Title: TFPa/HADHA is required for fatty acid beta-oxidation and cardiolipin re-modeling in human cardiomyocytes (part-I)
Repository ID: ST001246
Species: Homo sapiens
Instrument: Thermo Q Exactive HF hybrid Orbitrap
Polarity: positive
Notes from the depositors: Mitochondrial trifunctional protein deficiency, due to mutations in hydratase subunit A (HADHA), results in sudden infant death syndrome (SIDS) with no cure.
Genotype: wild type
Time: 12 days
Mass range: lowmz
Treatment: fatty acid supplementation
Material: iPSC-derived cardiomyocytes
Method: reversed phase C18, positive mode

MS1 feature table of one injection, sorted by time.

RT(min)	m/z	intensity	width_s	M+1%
10.42	166.0976	2.6e5	4	-
10.42	131.1562	2.1e5	8	-
10.43	921.7299	6.0e5	8	64
10.43	957.8676	4.7e5	5	-
10.43	942.8453	3.1e5	6	81
10.43	909.8098	2.1e5	4	-
10.43	132.1657	2.1e5	2	-
10.44	718.6499	1.6e6	5	50
10.44	963.7152	3.1e5	6	-
10.44	214.0322	2.3e5	8	-
10.45	370.3551	5.4e5	4	-
10.45	1028.8633	3.6e5	6	-
10.45	142.0041	2.3e5	2	-
10.45	217.9685	1.8e5	3	-
10.45	158.0301	1.8e5	4	-
10.46	226.9512	3.5e5	7	-
10.47	856.7753	3.7e5	3	58
10.47	772.6818	3.3e5	4	78
10.47	1029.8653	3.3e5	7	-
10.47	269.2263	2.8e5	4	-
10.47	908.8082	2.6e5	4	-
10.47	780.7438	2.3e5	4	-
10.47	210.0840	2.3e5	3	-
10.47	883.7947	2.1e5	5	-
10.47	723.6054	2.0e5	2	-
10.47	1008.8083	1.8e5	9	-
10.48	304.2100	2.5e5	3	-
10.49	338.3415	2.1e5	5	-
10.49	982.7921	5.6e5	8	-
10.49	323.1965	4.3e5	16	-
10.49	810.7555	3.3e5	5	56
10.50	214.1017	1.0e6	15	-
10.50	214.1054	5.7e5	11	-
10.50	142.0040	2.2e5	5	-
10.50	227.2063	2.0e5	7	-
10.51	981.7876	8.8e5	5	-
10.51	353.2517	2.6e5	9	-
10.51	1046.9107	2.1e5	4	73
10.51	301.1946	1.9e5	5	-
10.52	213.1909	3.4e5	6	-
